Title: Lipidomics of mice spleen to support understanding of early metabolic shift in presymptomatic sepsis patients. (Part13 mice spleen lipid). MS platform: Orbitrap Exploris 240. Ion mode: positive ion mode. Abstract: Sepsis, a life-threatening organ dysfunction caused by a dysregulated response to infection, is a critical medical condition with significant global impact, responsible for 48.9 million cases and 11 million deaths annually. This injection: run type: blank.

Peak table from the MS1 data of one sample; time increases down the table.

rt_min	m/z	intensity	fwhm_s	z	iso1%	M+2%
1.41	594.377	5.4e4	7	-	-	-
1.41	686.203	5.3e4	55	-	-	-
1.42	551.381	2.1e5	4	1	28	-
1.42	224.063	1.7e5	5	-	-	-
1.42	225.061	1.6e5	4	-	-	-
1.42	372.347	8.5e4	4	-	-	-
1.42	724.044	6.4e4	6	-	-	-
1.42	248.059	5.8e4	3	-	-	-
1.42	656.495	5.1e4	6	-	-	-
1.42	557.850	5.1e4	7	-	-	-
1.42	548.301	4.8e4	4	-	-	-
1.43	225.043	2.0e5	5	-	-	-
1.43	281.051	2.0e5	5	1	15	-
1.43	604.363	1.8e5	5	1	43	-
1.43	467.126	1.1e5	3	-	-	-
1.43	613.351	8.8e4	5	-	-	-
1.43	531.275	8.5e4	4	-	-	-
1.43	429.089	7.6e4	7	-	-	-
1.43	494.173	6.9e4	3	-	-	-
1.43	834.227	6.7e4	6	-	-	-
1.43	227.022	6.3e4	5	-	-	-
1.43	552.196	4.9e4	3	-	-	-
1.44	520.140	4.8e4	21	-	-	-
1.46	242.284	1.3e5	4	-	-	-
1.46	549.149	8.0e4	4	1	47	-
1.47	425.366	4.9e4	11	-	-	-
1.48	428.373	1.4e5	4	1	28	-
1.52	363.310	1.0e5	10	-	-	-
1.56	362.886	6.4e4	19	-	-	-
1.56	286.927	6.3e4	10	-	-	-
1.56	601.374	6.3e4	11	-	-	-
1.56	573.860	5.4e4	13	-	-	-
1.56	598.324	5.3e4	4	-	-	-
1.57	724.410	2.2e5	4	1	45	-
1.57	819.460	1.3e5	4	-	-	-
1.57	631.393	8.0e4	9	-	-	-
1.57	319.284	7.3e4	7	-	-	-
1.57	428.836	4.8e4	59	-	-	-
1.58	721.259	5.3e4	3	-	-	-
1.58	980.278	5.0e4	77	-	-	-
1.58	474.833	4.9e4	28	-	-	-
1.59	232.928	1.5e5	154	-	-	-
1.59	595.136	1.1e5	9	1	61	-
1.59	752.562	6.3e4	4	-	-	-
1.60	761.356	5.9e4	10	-	-	-
1.62	286.274	6.8e4	4	-	-	-
1.65	205.159	5.9e4	6	-	-	-
1.66	220.183	9.7e4	5	-	-	-
1.73	631.173	5.6e4	3	1	63	-
1.75	650.439	8.2e4	7	1	41	-
1.79	498.356	6.9e4	4	-	-	-
1.83	706.172	5.9e4	5	1	72	52
1.88	357.311	1.4e5	4	-	-	-
1.91	270.279	5.6e4	4	-	-	-
1.94	524.371	6.5e4	5	-	-	-
2.00	225.061	7.0e4	7	-	-	-
2.00	568.192	7.0e4	3	-	-	-
2.00	535.837	4.8e4	19	-	-	-
2.01	298.347	2.1e5	5	1	19	-
2.01	575.105	2.0e5	5	1	49	37
2.01	559.132	1.4e5	4	1	40	34
2.01	400.378	8.1e4	4	1	30	-
2.01	599.222	5.6e4	5	-	-	-
2.03	298.878	6.3e4	195	-	-	-
2.03	375.095	5.7e4	4	-	-	-
2.05	623.168	4.7e4	5	1	59	-
2.17	415.237	5.6e4	4	-	-	-
2.24	710.431	9.5e4	5	1	60	-
2.24	654.369	4.8e4	3	-	-	-
2.25	459.416	6.6e4	6	-	-	-
2.25	228.196	5.9e4	7	-	-	-
2.36	705.194	7.4e4	3	-	-	-
2.37	704.193	9.6e4	3	-	-	-
2.37	706.190	6.7e4	4	1	43	-
2.38	682.364	5.4e4	6	-	-	-
2.39	710.395	1.2e5	5	1	43	-
2.40	654.332	1.6e5	5	1	39	-
2.45	459.416	6.0e4	5	-	-	-
2.59	469.081	8.4e4	4	1	33	-
2.59	447.099	5.2e4	5	-	-	-
2.61	429.089	5.1e4	5	1	45	-
2.63	219.174	7.9e4	7	-	-	-
2.64	520.363	7.1e4	5	1	45	-
2.64	576.426	6.9e4	5	-	-	-
2.67	780.191	4.9e4	5	-	-	-
2.93	224.062	1.0e5	6	-	-	-
2.93	225.060	7.9e4	6	-	-	-
2.94	593.158	1.9e5	5	1	55	39
2.94	613.165	1.5e5	5	1	50	-
2.94	649.124	1.2e5	5	1	60	53
2.94	633.150	7.2e4	5	-	-	-
2.96	366.866	5.0e4	239	-	-	-
2.99	521.117	5.3e4	9	-	-	-
3.01	732.223	7.2e4	9	1	63	-
3.07	592.419	5.1e4	3	-	-	-
3.09	551.345	6.0e4	44	-	-	-
3.10	688.160	5.5e4	6	-	-	-
3.11	1024.621	5.2e4	103	1	68	-
3.14	595.372	5.8e4	44	-	-	-
3.14	609.881	5.6e4	41	-	-	-
3.15	543.842	7.6e4	13	-	-	-
3.16	487.447	6.8e4	5	-	-	-
3.17	443.268	1.0e5	4	-	-	-
3.18	909.556	6.5e4	51	-	-	-
3.18	549.918	6.1e4	23	-	-	-
3.18	776.473	6.1e4	31	1	64	-
3.18	529.332	5.3e4	18	-	-	-
3.19	624.138	6.3e4	33	-	-	-
3.21	571.931	5.4e4	53	-	-	-
3.22	549.416	8.3e4	11	-	-	-
3.22	782.085	7.4e4	38	-	-	-
3.24	665.500	5.5e4	43	-	-	-
3.24	780.230	5.0e4	29	-	-	-
3.25	550.236	6.3e4	3	-	-	-
3.25	429.089	5.9e4	5	-	-	-
3.25	636.479	5.7e4	33	-	-	-
3.25	617.385	5.0e4	52	-	-	-
3.26	464.374	1.0e5	7	1	34	-
3.26	499.816	5.2e4	39	-	-	-
3.27	391.284	9.2e4	7	-	-	-
3.27	413.266	6.8e4	9	-	-	-
3.27	607.458	5.5e4	35	-	-	-
3.28	780.208	1.0e5	3	1	52	-
3.28	952.578	8.1e4	35	-	-	-
3.28	447.283	5.6e4	26	-	-	-
3.29	779.211	1.2e5	3	-	-	-
3.29	811.106	7.5e4	21	-	-	-
3.29	725.523	6.3e4	58	2	63	-
3.29	774.560	4.9e4	68	-	-	-
3.30	637.468	7.4e4	85	-	-	-
3.30	604.456	5.3e4	48	-	-	-
3.31	505.390	5.8e4	21	-	-	-
3.31	585.443	5.4e4	43	-	-	-
3.32	643.485	1.0e5	34	-	-	-
3.32	703.507	6.6e4	52	-	-	-
3.35	752.563	8.2e4	35	-	-	-
3.36	779.234	6.1e4	3	-	-	-
3.37	955.710	8.0e4	12	-	-	-
3.37	927.190	7.4e4	28	-	-	-
3.37	599.112	4.9e4	5	-	-	-
3.38	566.176	1.3e5	3	1	42	-
3.38	571.429	8.0e4	64	-	-	-
3.38	503.108	5.7e4	7	-	-	-
3.39	281.051	1.5e5	5	-	-	-
3.39	225.043	1.1e5	9	-	-	-
3.39	543.100	6.8e4	7	1	43	-
3.39	546.401	5.3e4	15	-	-	-
3.39	582.208	4.9e4	28	-	-	-
3.39	540.411	4.8e4	76	-	-	-
3.39	584.438	4.8e4	75	-	-	-
3.39	730.532	4.7e4	37	-	-	-
3.40	559.074	1.3e5	5	1	54	31
3.40	810.604	8.7e4	15	1	43	-
3.40	598.112	8.5e4	6	-	-	-
3.40	781.584	7.5e4	35	-	-	-
3.41	681.846	9.6e4	29	-	-	-
3.41	897.667	6.8e4	50	-	-	-
3.41	574.433	6.5e4	47	-	-	-
3.41	672.526	6.4e4	36	-	-	-
3.41	391.342	5.7e4	74	-	-	-
3.41	686.506	5.2e4	62	-	-	-
3.42	662.498	9.8e4	42	-	-	-
3.42	868.647	6.7e4	54	-	-	-
3.42	1006.719	6.6e4	63	-	-	-
3.42	436.400	5.1e4	60	-	-	-
3.42	927.691	4.8e4	39	-	-	-
3.44	615.455	8.7e4	56	-	-	-
3.44	694.521	6.7e4	34	2	85	-
3.45	723.542	8.0e4	33	-	-	-
3.45	478.178	7.6e4	5	-	-	-
3.45	753.064	7.3e4	33	-	-	-
3.46	956.211	7.8e4	39	-	-	-
3.46	926.688	7.5e4	45	-	-	-
3.47	663.167	6.7e4	41	-	-	-
3.47	790.589	4.8e4	54	-	-	-
3.48	681.495	8.4e4	29	-	-	-
3.48	673.494	5.2e4	26	-	-	-
3.48	676.302	5.0e4	3	-	-	-
3.49	340.394	6.2e4	85	-	-	-
3.49	731.536	5.9e4	53	-	-	-
3.50	674.288	1.3e5	7	1	40	-
3.50	747.377	1.1e5	5	1	34	-
3.50	593.443	9.4e4	27	2	60	-
3.50	869.148	7.5e4	49	-	-	-
3.51	898.169	8.6e4	44	-	-	-
3.52	724.043	7.3e4	21	-	-	-
3.52	854.208	6.4e4	3	1	81	-
3.53	659.482	9.0e4	74	-	-	-
3.56	592.420	6.7e4	3	-	-	-
3.58	637.971	5.5e4	85	-	-	-
3.59	566.176	1.0e5	5	1	59	-
3.59	662.833	9.2e4	44	-	-	-
3.59	779.232	7.6e4	30	-	-	-
3.60	985.232	8.6e4	63	-	-	-
3.61	720.875	1.3e5	58	3	70	-
3.61	1014.253	7.2e4	51	-	-	-
3.62	615.957	6.5e4	74	-	-	-
3.62	1101.316	5.7e4	57	-	-	-
3.63	869.648	5.2e4	28	-	-	-
3.65	483.376	4.8e4	21	-	-	-
